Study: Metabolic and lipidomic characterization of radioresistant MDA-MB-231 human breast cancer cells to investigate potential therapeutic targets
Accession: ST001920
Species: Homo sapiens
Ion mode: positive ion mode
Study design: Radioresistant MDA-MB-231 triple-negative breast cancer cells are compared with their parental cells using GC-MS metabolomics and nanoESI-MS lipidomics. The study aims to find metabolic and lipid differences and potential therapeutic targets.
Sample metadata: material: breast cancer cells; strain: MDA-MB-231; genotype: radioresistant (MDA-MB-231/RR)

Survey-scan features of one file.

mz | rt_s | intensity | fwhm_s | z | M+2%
1037.8 | 15 | 1.7e4 | 5 | - | -
790.5 | 16 | 2.2e4 | 4 | 1 | -
811.5 | 16 | 2.1e4 | 2 | - | -
789.7 | 16 | 2.5e4 | 5 | - | -
814.6 | 16 | 2.1e4 | 2 | - | -
806.2 | 16 | 1.9e4 | 9 | 1 | -
823.5 | 16 | 1.9e4 | 2 | - | -
769.4 | 16 | 1.7e4 | 6 | 1 | -
600.4 | 16 | 1.7e4 | 2 | - | -
815.8 | 16 | 2.2e4 | 6 | - | -
772.4 | 16 | 1.7e4 | 10 | - | -
761.1 | 16 | 3.0e4 | 1 | - | -
758.1 | 16 | 2.6e4 | 1 | - | -
816.1 | 16 | 2.4e4 | 8 | - | -
592.6 | 16 | 2.6e4 | 7 | - | -
1027.3 | 16 | 2.0e4 | 2 | 1 | -
564.1 | 16 | 1.8e4 | 4 | - | -
956.1 | 16 | 1.9e4 | 1 | - | -
811.2 | 16 | 1.7e4 | 2 | - | -
748.8 | 16 | 1.7e4 | 4 | - | -
675.7 | 16 | 1.6e4 | 2 | - | -
815.4 | 17 | 2.3e4 | 2 | - | -
784.5 | 17 | 2.8e4 | 6 | - | -
791.0 | 17 | 2.1e4 | 11 | 1 | -
576.5 | 17 | 2.0e4 | 16 | - | -
773.3 | 17 | 1.7e4 | 8 | - | -
537.3 | 17 | 1.6e4 | 3 | - | -
609.5 | 17 | 2.3e4 | 3 | - | -
828.2 | 17 | 2.1e4 | 5 | - | -
763.5 | 17 | 1.7e4 | 7 | 1 | -
532.4 | 17 | 2.2e4 | 1 | - | -
832.1 | 17 | 1.7e4 | 1 | - | -
613.0 | 17 | 2.6e4 | 3 | - | -
798.8 | 17 | 2.5e4 | 10 | - | -
781.4 | 17 | 1.8e4 | 3 | - | -
685.0 | 17 | 1.7e4 | 8 | - | -
680.0 | 17 | 1.6e4 | 5 | - | -
683.8 | 17 | 1.6e4 | 5 | - | -
789.3 | 18 | 3.2e4 | 4 | - | -
607.7 | 18 | 1.9e4 | 7 | - | -
626.3 | 18 | 1.8e4 | 13 | - | -
504.5 | 18 | 2.0e4 | 5 | - | -
985.6 | 18 | 2.0e4 | 6 | 1 | -
1037.1 | 18 | 1.6e4 | 1 | - | -
774.3 | 18 | 2.4e4 | 4 | - | -
1014.4 | 18 | 2.8e4 | 2 | - | -
833.3 | 18 | 2.1e4 | 2 | - | -
747.6 | 18 | 1.7e4 | 5 | - | -
762.2 | 18 | 2.5e4 | 3 | 1 | -
958.1 | 18 | 2.1e4 | 1 | 1 | -
808.5 | 18 | 2.0e4 | 1 | - | -
811.7 | 18 | 2.0e4 | 3 | - | -
985.0 | 18 | 2.0e4 | 5 | - | -
766.4 | 18 | 1.9e4 | 5 | - | -
623.4 | 18 | 1.9e4 | 3 | - | -
758.1 | 18 | 2.9e4 | 1 | - | -
797.2 | 18 | 2.4e4 | 2 | - | -
590.6 | 18 | 2.1e4 | 6 | - | -
784.1 | 18 | 1.9e4 | 7 | - | -
832.7 | 19 | 2.3e4 | 2 | - | -
746.8 | 19 | 2.2e4 | 2 | - | -
1037.5 | 19 | 2.2e4 | 3 | 1 | -
795.0 | 19 | 2.0e4 | 8 | - | -
522.6 | 19 | 1.8e4 | 19 | - | -
625.9 | 19 | 1.7e4 | 8 | - | -
895.7 | 19 | 2.4e4 | 6 | - | -
734.4 | 19 | 2.2e4 | 3 | - | -
718.3 | 19 | 1.7e4 | 3 | - | -
1041.6 | 19 | 1.7e4 | 7 | - | -
686.0 | 19 | 1.7e4 | 7 | - | -
776.5 | 19 | 1.7e4 | 3 | - | -
822.8 | 19 | 2.4e4 | 10 | - | -
776.2 | 19 | 2.0e4 | 5 | - | -
613.9 | 19 | 1.8e4 | 5 | - | -
777.0 | 19 | 1.7e4 | 3 | - | -
594.0 | 19 | 2.7e4 | 5 | - | -
762.7 | 19 | 2.6e4 | 3 | - | -
1039.6 | 19 | 2.0e4 | 9 | - | -
609.9 | 19 | 1.9e4 | 1 | - | -
744.5 | 19 | 1.9e4 | 5 | 1 | -
822.8 | 19 | 1.7e4 | 1 | - | -
609.1 | 19 | 2.5e4 | 2 | - | -
614.9 | 19 | 2.5e4 | 4 | - | -
794.4 | 19 | 2.0e4 | 3 | - | -
827.3 | 19 | 1.7e4 | 1 | - | -
775.8 | 19 | 1.7e4 | 4 | - | -
563.1 | 19 | 2.7e4 | 6 | - | -
595.2 | 19 | 2.6e4 | 5 | 1 | -
1035.7 | 19 | 2.3e4 | 3 | - | -
895.3 | 19 | 2.1e4 | 4 | - | -
819.7 | 19 | 3.0e4 | 6 | - | -
595.3 | 19 | 2.7e4 | 3 | 1 | -
805.1 | 19 | 2.6e4 | 9 | - | -
1100.7 | 19 | 1.9e4 | 1 | - | -
792.4 | 19 | 1.8e4 | 7 | - | -
611.0 | 20 | 3.0e4 | 4 | - | -
849.9 | 20 | 1.9e4 | 3 | - | -
820.3 | 20 | 2.6e4 | 1 | - | -
1038.1 | 20 | 1.7e4 | 3 | - | -
795.7 | 20 | 1.6e4 | 6 | - | -
592.8 | 20 | 2.8e4 | 11 | - | -
585.2 | 20 | 2.2e4 | 4 | - | -
808.8 | 20 | 1.9e4 | 4 | - | -
608.1 | 20 | 1.9e4 | 2 | - | -
1168.5 | 20 | 1.8e4 | 19 | 1 | -
1020.7 | 20 | 1.8e4 | 3 | - | -
812.4 | 20 | 1.7e4 | 5 | - | -
812.6 | 20 | 1.7e4 | 5 | - | -
784.7 | 20 | 2.9e4 | 7 | - | -
834.0 | 20 | 2.1e4 | 6 | - | -
830.9 | 20 | 2.0e4 | 6 | - | -
780.6 | 20 | 2.0e4 | 3 | - | -
747.4 | 20 | 2.0e4 | 5 | - | -
825.1 | 20 | 1.9e4 | 10 | - | -
1168.2 | 20 | 1.8e4 | 7 | 1 | -
613.3 | 20 | 1.7e4 | 2 | - | -
817.6 | 20 | 2.6e4 | 4 | - | -
613.0 | 20 | 2.6e4 | 4 | - | -
718.4 | 20 | 2.1e4 | 4 | - | -
576.3 | 20 | 2.0e4 | 10 | - | -
744.3 | 20 | 1.9e4 | 2 | - | -
769.3 | 20 | 1.7e4 | 7 | - | -
610.8 | 20 | 2.9e4 | 9 | - | -
793.7 | 20 | 2.1e4 | 1 | - | -
791.1 | 20 | 1.7e4 | 4 | - | -
608.9 | 20 | 3.1e4 | 3 | - | -
704.5 | 20 | 2.0e4 | 7 | - | -
794.7 | 20 | 1.9e4 | 3 | - | -
522.6 | 20 | 1.9e4 | 12 | - | -
578.9 | 20 | 2.4e4 | 3 | - | -
533.1 | 20 | 1.8e4 | 9 | - | -
1029.5 | 20 | 1.7e4 | 1 | - | -
579.5 | 20 | 1.6e4 | 3 | - | -
622.9 | 20 | 1.6e4 | 15 | - | -
610.3 | 21 | 2.8e4 | 11 | - | -
811.5 | 21 | 2.0e4 | 2 | - | -
508.6 | 21 | 2.0e4 | 7 | - | -
772.7 | 21 | 1.8e4 | 3 | - | -
832.5 | 21 | 2.6e4 | 9 | - | -
775.1 | 21 | 2.4e4 | 5 | - | -
1036.5 | 21 | 2.2e4 | 4 | - | -
687.8 | 21 | 1.7e4 | 9 | - | -
606.5 | 21 | 1.7e4 | 6 | - | -
730.4 | 21 | 1.6e4 | 6 | - | -
746.5 | 21 | 3.3e4 | 3 | 1 | -
592.7 | 21 | 2.7e4 | 3 | - | -
706.5 | 21 | 2.1e4 | 5 | - | -
768.2 | 21 | 1.9e4 | 2 | - | -
1034.7 | 21 | 1.8e4 | 8 | - | -
626.8 | 21 | 1.8e4 | 10 | - | -
809.4 | 21 | 1.7e4 | 9 | - | -
615.1 | 21 | 2.4e4 | 4 | - | -
641.1 | 21 | 2.1e4 | 4 | - | -
706.6 | 21 | 2.0e4 | 5 | - | -
896.5 | 21 | 1.9e4 | 4 | - | -
1035.1 | 21 | 1.9e4 | 8 | - | -
816.9 | 21 | 3.2e4 | 4 | - | -
785.1 | 21 | 3.0e4 | 11 | - | -
759.7 | 21 | 3.0e4 | 9 | - | -
594.5 | 21 | 2.7e4 | 10 | - | -
810.3 | 21 | 2.1e4 | 8 | - | -
832.3 | 21 | 2.0e4 | 5 | - | -
772.6 | 21 | 1.8e4 | 9 | - | -
792.2 | 21 | 1.7e4 | 2 | - | -
1157.9 | 21 | 1.7e4 | 1 | - | -
1009.6 | 21 | 3.1e4 | 3 | - | -
625.1 | 21 | 2.1e4 | 9 | - | -
595.5 | 21 | 2.0e4 | 2 | - | -
1039.3 | 21 | 2.0e4 | 10 | - | -
897.1 | 21 | 1.7e4 | 7 | - | -
721.0 | 21 | 2.0e4 | 6 | 1 | -
895.6 | 21 | 1.9e4 | 3 | - | -
577.4 | 21 | 1.6e4 | 6 | - | -
799.9 | 22 | 3.1e4 | 6 | - | -
562.9 | 22 | 2.2e4 | 4 | - | -
703.4 | 22 | 2.2e4 | 11 | - | -
1038.8 | 22 | 2.2e4 | 8 | - | -
578.0 | 22 | 2.0e4 | 2 | - | -
1033.1 | 22 | 1.9e4 | 8 | - | -
823.4 | 22 | 1.8e4 | 1 | - | -
798.9 | 22 | 2.1e4 | 3 | - | -
612.0 | 22 | 2.0e4 | 11 | - | -
1041.1 | 22 | 1.7e4 | 6 | 1 | -
1014.0 | 22 | 3.2e4 | 5 | 1 | -
532.2 | 22 | 2.8e4 | 10 | - | -
608.5 | 22 | 2.6e4 | 7 | - | -
684.1 | 22 | 2.1e4 | 2 | - | -
685.3 | 22 | 1.7e4 | 3 | - | -
609.4 | 22 | 2.7e4 | 2 | - | -
768.4 | 22 | 3.0e4 | 6 | 1 | -
834.7 | 22 | 2.2e4 | 5 | - | -
1037.1 | 22 | 1.9e4 | 6 | - | -
895.1 | 22 | 1.9e4 | 2 | - | -
782.6 | 22 | 2.8e4 | 5 | - | -
810.5 | 22 | 2.4e4 | 9 | - | -
835.1 | 22 | 1.8e4 | 7 | - | -
824.1 | 22 | 2.0e4 | 4 | - | -
1009.1 | 22 | 3.0e4 | 4 | - | -
804.9 | 22 | 2.6e4 | 6 | - | -
624.5 | 22 | 2.1e4 | 16 | - | -
